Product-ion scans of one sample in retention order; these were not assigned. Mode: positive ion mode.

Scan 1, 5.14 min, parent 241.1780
159.1174 100
99.0790 95
195.1390 85
214.1472 82
95.0815 81
83.0493 75
85.0627 68
224.1724 65
167.1148 64
113.9625 62
99.0388 55
163.1062 55
150.1421 53
187.1285 49
97.1016 46
223.1644 44
165.1211 43
138.1365 39
93.0735 36

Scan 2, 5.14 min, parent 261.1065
261.1072 100
124.0788 9
189.1322 9
189.0821 8
234.0898 8
133.0948 8
185.1178 7
161.1304 7
244.1291 7
177.0320 6

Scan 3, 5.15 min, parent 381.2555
381.2535 100
379.2330 11
194.1154 8
363.2872 4
379.1936 4
369.1936 4
205.1368 4
338.3106 4
199.1502 4
344.2503 3
177.1653 3
181.0883 3
179.1428 3
189.1237 3
223.1682 3
223.0837 3
379.1664 3
293.1669 3
343.2761 3
177.1115 3
137.0916 3
197.1185 3
261.1295 2
325.1109 2
138.0956 2
228.1210 2
299.1294 2
240.1015 2

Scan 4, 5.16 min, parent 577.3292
577.3361 100
575.2892 40
415.2350 34
163.1137 31
387.2633 31
575.3445 31
171.0959 29
363.2068 24
335.2249 24
574.3556 22
109.1016 21
337.1088 19
362.2032 19
575.2426 19
557.3277 18
247.1321 18
157.0869 18
228.1748 18
275.1476 18
323.1690 18
385.2270 18
388.2458 18
560.3749 17
375.0018 17
191.1118 16
203.1811 16
206.1244 16
217.1214 16

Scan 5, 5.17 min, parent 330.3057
294.2740 100
312.2869 47
295.2693 29
211.2012 17
313.2959 12
111.1078 10
208.1049 9
167.0988 9
109.1037 9
264.2525 9
119.0838 8
189.1108 8
293.2413 8
249.2305 8
311.2183 8
181.0891 8
209.0384 8
95.0821 7
93.0643 7
274.2445 7
105.0339 6
263.2623 6
317.0526 6
98.1072 6
238.1067 6
229.1595 6
295.7910 6
277.2191 6

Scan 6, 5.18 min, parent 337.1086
335.2088 100
321.2406 30
107.0841 25
99.0427 22
125.0904 21
163.0430 20
167.0846 20
237.1467 20
157.0977 20
293.2073 19
332.1161 19
181.1511 17
201.0508 16
110.0670 16
318.2111 16
112.0898 15
208.1070 15
301.1763 15
241.9287 14
207.0934 14
335.2645 14
269.0407 13
238.1447 13
295.1925 13
234.0184 13
275.1959 12
113.0627 11
277.1242 9

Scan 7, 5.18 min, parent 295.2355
277.2166 100
95.0843 26
277.1743 20
209.1429 19
179.0599 18
83.0913 16
231.0387 15
261.2072 15
279.2323 15
151.1015 15
135.1106 14
293.2019 14
139.0717 14
161.1214 13
187.9757 13
165.0927 12
271.9926 12
133.1070 11
177.0833 11
248.1287 11
177.1175 11
164.0962 10
239.0929 10
259.2010 10
277.1340 10
175.0837 10
269.0764 10
210.9676 9

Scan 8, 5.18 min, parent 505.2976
317.1644 100
503.3017 62
503.2713 53
149.0871 27
235.1720 25
281.0901 20
239.1622 20
133.0845 19
349.1848 19
123.0618 19
259.1268 18
217.1068 18
319.2147 17
339.1290 17
337.1550 17
318.1414 17
391.2368 17
345.2185 16
503.6539 15
155.0707 15
317.2406 15
371.2278 15
487.4471 15
177.0738 14
199.1766 14
249.0965 14
289.1484 14
156.0842 14

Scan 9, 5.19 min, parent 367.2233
365.1398 100
365.2280 89
262.1611 45
255.1625 44
180.9966 43
365.2596 40
93.0667 39
241.1277 38
332.2417 38
333.2620 37
121.1051 36
164.0962 36
365.2003 35
271.1107 34
179.1226 33
167.0496 33
229.1694 33
298.1308 32
311.2101 32
211.0796 32
312.1524 31
180.9601 30
183.0695 30
161.0768 30
193.1238 28
227.1191 28
265.1686 28
163.1159 27

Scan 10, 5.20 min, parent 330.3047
294.2860 100
312.2799 25
276.2708 23
295.2177 19
295.2853 18
191.0145 16
149.0693 15
195.1440 14
307.2176 14
218.0860 13
101.0579 13
250.1299 13
328.1877 12
179.1758 12
185.0509 12
147.0788 12
295.2610 12
265.2316 11
194.9960 11
283.0893 11
283.2413 11
109.0599 11
255.1244 10
191.1825 10
193.1280 10
135.0794 10
141.1281 10
189.1247 10

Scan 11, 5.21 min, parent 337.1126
337.1087 100
335.2185 92
199.1438 15
91.0538 13
189.0039 13
301.1577 13
259.2276 13
303.2264 12
149.0882 11
311.1349 11
165.1227 11
214.1597 11
93.0734 10
98.9878 10
291.1998 9
277.1784 9
207.0740 9
301.2023 9
321.2206 8
257.1743 8
318.0466 8
253.0918 7
265.1645 7
318.2674 7
335.1479 7
197.1138 7
333.3822 6

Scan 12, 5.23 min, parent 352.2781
104.0639 100
104.0802 83
251.1879 53
137.1261 49
110.0980 49
161.0872 49
120.9814 44
277.2084 44
183.1099 41
266.0040 40
133.0986 39
223.0820 39
175.1395 38
239.1618 38
315.2075 38
149.1181 37
160.0987 36
230.1458 36
127.0599 35
350.1963 35
251.1522 33
238.9406 31
350.2475 31
191.1372 30
291.1441 30
296.1682 29
335.2596 29
299.2633 29

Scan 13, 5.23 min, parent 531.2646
119.0852 100
531.2641 33
118.0841 28
529.3396 26
415.2287 14
120.0946 12
247.1480 11
411.1756 11
135.0758 10
109.0605 9
127.1158 9
133.0636 9
295.2315 9
224.1468 9
217.1219 8
192.1023 8
477.3720 8
529.2767 8
171.0008 8
263.1436 8
177.0999 8
127.0741 8
229.0960 8
116.1163 7
268.2518 7
277.1781 7
238.1986 7
478.3663 7

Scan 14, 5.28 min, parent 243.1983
179.1688 100
121.1001 93
189.1316 92
103.0719 80
226.1752 75
97.1042 74
107.0822 68
223.1743 64
165.1108 54
207.1788 53
229.0669 44

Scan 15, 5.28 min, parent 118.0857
118.0840 100
91.0530 12

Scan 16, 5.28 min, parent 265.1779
123.1189 100
259.1180 85
181.1184 80
243.0650 78
247.1705 61
248.1570 54
217.1391 51
191.0955 33

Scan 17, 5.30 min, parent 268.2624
115.0417 100
251.2110 98
209.1657 95
109.0785 88
235.1344 83
165.0603 81
160.0559 77
203.1504 76
167.1114 74
195.1389 71
169.1214 70
235.1947 62
163.1429 60
251.1332 58
251.1865 50
163.1112 48
190.0784 48
205.0840 37
249.1643 37
240.2510 20

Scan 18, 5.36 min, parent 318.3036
318.3039 100
301.2271 26
282.2847 16
264.2782 8
177.1268 6
282.3193 6
283.2770 6
300.2928 6
312.0673 5
270.2792 5
180.1674 5
302.2686 4
198.1316 4
176.0700 4
105.0711 4
281.2652 4
283.2074 4
161.0964 4
301.2697 4
209.1385 4
292.2010 3
181.1175 3
241.1705 3
301.8510 3
149.1360 3
299.1608 3
279.0757 2
280.8721 2

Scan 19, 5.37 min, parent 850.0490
808.0447 100
807.9748 40
676.0152 31
809.0655 27
401.2103 14
542.0023 13
564.0032 12
544.0155 10
289.2058 9
176.0050 9
561.9980 9
847.5858 9
846.4955 8
655.8979 8
249.2062 8
299.9406 8
411.9617 8
656.0139 8
175.1611 8
245.9411 7
307.9630 7
375.1121 7
454.9703 7
847.5013 7
350.1334 7
431.9859 7
187.1653 7
835.5436 7

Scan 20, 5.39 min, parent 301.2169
301.2213 100
282.2805 18
243.2025 11
179.0804 9
197.1251 7
123.1271 6
117.0659 6
265.1996 5
125.0570 5
136.1257 5
265.1595 5
160.9358 4
100.0522 4
109.0990 4
264.2666 4
280.2195 4
274.2301 4
299.1862 4
108.0915 4
281.2202 4
283.2624 4
284.2296 4
176.1227 4
299.1295 4
235.1994 3
299.2133 3
95.0865 3
219.2125 2

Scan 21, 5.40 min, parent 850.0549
808.0080 100
850.0440 42
676.0131 31
809.0001 25
529.3340 11
250.9156 10
274.9733 9
245.1459 9
809.0813 8
493.3780 8
319.9341 8
674.4183 8
259.1107 8
270.9158 8
364.1385 8
451.9943 8
254.9763 8
506.2390 7
106.0667 7
335.1928 7
359.9476 7
365.1193 7
515.3403 7
268.1880 7
483.2325 7
277.1746 7
287.9967 7
531.3138 7

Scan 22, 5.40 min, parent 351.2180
291.1144 100
330.7373 82
349.2702 76
149.0605 65
349.1665 62
305.2416 60
167.1109 57
315.2215 57
295.0951 56
333.2475 56
157.1068 55
259.1670 55
218.1370 53
306.2016 53
275.2431 52
332.3102 51
151.0836 50
227.1379 50
267.0993 50
331.2211 50
333.1691 49
199.1281 47
127.0683 43
243.1617 43
126.1153 42
235.1827 41
259.0804 40
335.1779 40

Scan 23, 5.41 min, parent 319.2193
301.2219 100
302.2242 15
97.1033 3
303.2201 2
273.2215 2

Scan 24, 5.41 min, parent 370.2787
268.2684 100
268.3119 15
269.2743 12
156.0785 11
175.1489 10
85.0239 10
229.1469 9
121.0606 9
223.1344 9
312.2255 9
352.1907 9
132.0707 9
244.1445 9
249.0822 9
222.0506 9
311.1287 8
333.2358 8
353.2361 8
256.2201 8
260.0682 8
209.2004 7
305.1698 7
223.1763 7
354.2783 7
123.0767 7
123.1176 7
239.2054 7
153.0261 6

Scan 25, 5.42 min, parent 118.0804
118.0857 100
117.5689 3

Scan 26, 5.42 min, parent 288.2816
270.2821 100
271.2850 38
236.2093 18
146.1074 15
241.2782 15
202.1531 15
240.2718 15
165.1140 13
191.1933 13
215.0596 12
167.1444 12
252.2704 11
171.0145 11
267.0585 11
151.1429 11
269.2089 10
244.1600 10
97.0959 9
243.0342 8
270.9775 4

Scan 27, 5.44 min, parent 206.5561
105.0346 100
197.0040 12
97.0483 7
179.0075 7
106.0296 7
150.9863 6
194.9913 4

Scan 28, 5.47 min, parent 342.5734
105.0238 100
149.0510 97
283.0056 73
308.2664 18
150.0666 15
264.9998 15
290.2527 14
212.9671 14
212.9948 14
106.0246 13
285.0039 12
238.9687 11
238.9953 10
284.0488 9
281.0565 9
194.9835 9
284.0004 8
308.3284 8
265.0494 7
306.0125 7
326.2565 7
163.0612 7
291.2977 7
240.2130 7
176.9807 6
280.1498 6
106.0509 6
183.1550 6

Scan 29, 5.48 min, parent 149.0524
105.0187 100
105.0386 63
139.9951 6
106.0226 3
124.9546 3
123.9536 3

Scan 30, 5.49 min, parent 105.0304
81.0226 100

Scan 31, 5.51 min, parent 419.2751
419.2740 100
417.2647 14
202.1053 6
231.1195 6
233.1504 5
417.2201 5
383.2108 5
95.0934 5
262.1333 5
110.0633 5
362.8362 4
238.1356 4
401.2505 4
165.1289 4
389.2014 4
201.1032 4
249.1412 4
168.1089 4
207.1332 4
218.1299 4
227.1765 4
181.0857 3
231.0495 3
354.2834 3
217.1195 3
319.1872 3
239.1593 3
203.1112 3

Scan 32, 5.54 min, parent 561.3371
561.3375 100
559.3334 45
345.2128 25
145.0966 22
377.2258 20
447.2629 20
319.2278 18
419.2415 17
543.3033 15
291.1907 15
405.2664 15
227.1290 15
342.2102 14
418.2626 14
463.2758 14
285.1870 13
303.1615 13
364.2218 13
433.2525 13
179.0987 13
559.2864 13
360.9250 12
405.2266 12
523.3289 12
185.1265 12
402.2394 12
403.2083 12
151.0730 11

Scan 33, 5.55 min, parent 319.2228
319.2227 100
317.2053 12
317.2424 11
271.1747 10
272.1696 6
301.2173 6
187.1393 5
97.0270 5
245.2041 4
255.1769 4
125.1306 4
254.1646 4
105.0723 4
125.0947 4
167.1090 4
279.1915 4
299.2537 3
222.1542 3
137.1326 3
253.1593 3
282.2546 3
288.1925 3
83.0474 3
213.1078 3
143.1080 3
241.1603 3
301.0847 2
219.1297 2

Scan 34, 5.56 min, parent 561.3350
561.3372 100
559.3168 58
359.2203 27
191.1409 22
421.2527 20
505.3149 20
125.0964 20
189.1071 19
320.2240 19
165.1249 18
543.3092 16
245.1392 16
289.1486 16
295.1559 16
127.0744 16
227.1295 16
393.2202 16
293.1972 15
201.1671 15
177.0772 14
345.2081 14
503.3371 14
257.1704 13
307.1811 13
558.3152 13
237.1413 13
208.1145 12
217.1191 12

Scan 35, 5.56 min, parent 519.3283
519.3282 100
517.3040 70
275.1251 64
125.0983 39
360.2802 23
417.2383 20
319.2120 18
267.1593 17
165.1308 17
431.2014 16
93.0715 16
308.1978 16
502.4139 16
106.0456 15
123.1196 15
195.1340 14
335.2193 14
367.9748 14
255.1321 14
376.1812 14
462.1845 14
225.1511 14
405.2581 14
277.1952 13
517.3775 13
161.1292 13
246.0352 12
395.2164 12

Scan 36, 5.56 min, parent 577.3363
577.3376 100
575.3260 74
123.0391 42
181.1182 31
337.1100 29
314.2745 29
267.1609 27
277.1887 22
575.4081 22
207.1053 22
97.0325 22
95.0464 21
267.1285 20
435.2374 20
319.2261 20
263.0833 18
316.1913 18
308.1706 18
543.2827 17
495.3123 16
364.2584 16
289.1792 15
296.2378 15
559.3134 15
254.1464 15
414.2714 15
263.1187 14
245.1335 14

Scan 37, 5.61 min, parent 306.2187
273.1872 100
274.1895 20
306.2177 13
245.1912 10
97.0997 7
275.1905 4
244.2455 4
135.1161 3
83.0819 3
191.1833 3
95.0861 3
188.1546 3
246.1952 3
168.0808 3
203.1081 3
109.1034 3
111.1142 3
239.1130 2
122.1031 2
247.2036 2

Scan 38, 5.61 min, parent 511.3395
511.3420 100
509.3084 21
361.2081 12
177.0964 11
321.1624 11
121.1011 10
237.1826 10
279.1653 10
154.0509 9
126.0952 9
339.2305 9
148.1179 9
135.0791 8
173.0959 8
293.1568 8
441.3013 8
99.0438 8
191.1772 8
287.1908 8
356.1173 8
278.1899 8
216.1843 8
245.1937 7
428.1013 7
368.1918 7
258.1164 7
459.3824 7
199.1066 7

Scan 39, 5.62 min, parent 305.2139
305.2126 100
273.1877 98
274.1906 30
92.0581 9
193.1916 7
277.0961 7
303.2202 7
85.0600 7
287.2350 7
191.1770 6
117.0904 5
226.2189 5
109.0995 5
263.1646 5
291.1909 5
93.0811 5
189.0653 5
205.1194 5
285.2105 5
303.1801 5
105.0813 5
227.1740 5
149.0540 4
103.0661 4
199.1611 4
286.9940 4
260.2489 3
201.1561 2

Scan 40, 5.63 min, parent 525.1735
525.1731 100
171.1163 20
279.1927 19
507.3283 17
209.1471 17
245.1383 16
275.2097 16
329.2488 16
96.0082 15
221.1494 15
508.3290 15
252.1476 15
493.3201 15
176.1155 14
182.1165 14
504.3492 14
126.1022 13
419.3094 13
87.0386 13
291.1674 13
293.2042 13
195.1013 13
175.1002 13
353.1040 13
191.1033 12
345.2052 12
459.2735 12
483.7845 12

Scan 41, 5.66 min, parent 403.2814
403.2794 100
401.2660 25
367.1938 9
161.1254 8
292.1895 8
259.2097 8
349.2134 8
229.1398 8
365.1418 7
199.1339 7
299.1147 6
383.2804 6
172.9393 6
243.1224 6
227.1631 6
369.2795 6
173.1306 6
205.0484 6
251.1639 6
309.2052 6
359.2215 6
163.0718 5
201.1565 5
145.1002 5
147.0618 5
375.2132 5
199.1664 5
256.0760 5

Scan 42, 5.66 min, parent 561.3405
561.3378 100
559.3168 70
303.1924 27
305.2158 25
347.2215 25
287.1237 23
95.0487 22
198.1292 22
459.2717 22
345.2028 22
261.1122 20
308.1863 20
291.1622 20
404.2121 20
95.0852 19
225.1151 19
252.1200 19
209.1172 18
125.0975 18
195.0284 17
93.0684 17
359.2213 17
241.1003 17
319.1940 16
373.2921 16
387.2237 16
424.4755 16
501.2549 16

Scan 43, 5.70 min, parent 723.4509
723.4495 100
721.4253 5
607.4457 5
465.2282 5
398.3206 4
254.2175 4
667.3894 4
688.4289 4
522.2692 4
355.1534 4
499.3352 4
573.1744 4
323.1144 4
167.0624 4
345.2099 4
470.2813 4
347.2276 4
425.3312 4
247.1775 4
293.1376 4
143.0752 3
275.1968 3
335.1573 3
720.4737 3
369.1609 3
478.3332 3
266.1460 3
321.2697 3

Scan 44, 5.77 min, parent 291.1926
291.1902 100
171.0096 19
249.1032 17
153.0876 17
99.0805 16
165.9524 14
255.2265 14
257.1971 13
257.2231 13
227.2106 12
224.1254 11
275.2040 10
237.2143 9
288.1354 9
206.9812 8
153.1212 3

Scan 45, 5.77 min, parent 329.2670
163.0754 100
237.2145 41
239.2398 33
97.0626 31
125.1002 31
178.9984 28
159.1165 25
255.2298 25
252.2150 22
134.1101 22
304.2943 21
313.2820 21
199.1342 20
311.1719 20
155.1047 19
248.2572 19
143.1084 19
253.1190 19
174.1252 18
251.2048 18
327.2027 18
120.0552 17
266.0970 16
164.0733 15
275.2104 15
313.1771 15
189.1084 15
268.2554 14

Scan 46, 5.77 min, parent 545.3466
545.3433 100
543.3177 24
281.1526 19
275.1625 16
272.2226 15
229.1190 15
193.1552 15
359.2462 15
207.1402 13
430.2818 13
542.3053 13
121.1010 12
91.0580 12
487.3071 12
267.1701 12
232.2324 12
107.0870 11
256.2346 11
470.7509 11
305.1868 11
349.2003 11
469.3015 11
173.0962 11
459.3045 11
342.1568 10
211.1302 10
216.1314 10
386.2289 10

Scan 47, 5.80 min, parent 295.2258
277.2121 100
293.2113 84
271.1025 73
255.2301 67
293.1701 56
177.1630 55
255.1202 51
95.0855 37
173.1312 35
181.1280 31
165.1293 31
276.1714 30
293.1342 30
151.1144 30
177.1269 28
237.2173 28
279.2359 27
293.2443 27
267.2277 26
278.2841 25
195.1313 23
127.0726 23
105.0427 20
287.1026 20
199.1418 20
256.2306 20
240.2583 19
221.1137 19

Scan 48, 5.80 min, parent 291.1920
291.1920 100
193.1212 26
275.1990 22
219.1727 21
154.9909 16
227.9595 15
289.1764 14
207.1341 13
107.0869 12
166.0902 10
177.0982 10
263.1454 9
223.1110 5
214.0912 5
151.1144 5

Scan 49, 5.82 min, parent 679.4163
679.4163 100
677.4016 10
491.3093 10
267.1659 8
337.1140 7
207.1370 7
321.1720 6
425.2476 6
237.1908 6
363.2436 6
659.4091 6
661.3873 5
225.1080 5
406.1906 5
408.2295 5
270.1498 5
505.4043 5
125.0980 5
371.1536 5
621.4262 5
241.1103 4
365.1292 4
475.2824 4
663.4018 4
121.0949 4
465.3565 4
597.9655 4
307.2309 4

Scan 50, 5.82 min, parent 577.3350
577.3357 100
575.3179 30
275.1219 27
575.3803 16
267.1492 16
333.2038 15
461.2402 13
140.1084 13
265.1366 13
211.0940 13
499.3102 12
319.2291 11
362.2003 11
309.1632 10
309.1919 10
353.2205 10
173.1101 10
277.1409 10
404.2076 10
269.2124 10
561.3771 10
233.1816 10
195.1003 9
99.0435 9
239.1686 9
279.1415 9
277.1677 9
395.1231 9

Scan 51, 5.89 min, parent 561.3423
561.3411 100
559.3239 53
559.3698 30
229.1478 27
345.2079 22
545.3019 17
191.1385 17
293.1277 17
243.1580 17
451.3162 16
283.1367 16
223.0899 16
292.1681 15
357.2435 15
558.3095 15
149.0986 14
389.2391 14
559.2512 14
393.1635 14
177.1102 14
293.2067 14
403.2429 14
317.1734 13
169.0865 13
289.1819 13
387.2076 13
279.1358 13
298.2354 13

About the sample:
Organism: Homo sapiens
Instrument: maXis
Preparation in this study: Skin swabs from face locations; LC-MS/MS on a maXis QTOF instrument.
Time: end of washout, week 4
Treatment: no cleanser (washout, water only)
Material: facial skin swab
Data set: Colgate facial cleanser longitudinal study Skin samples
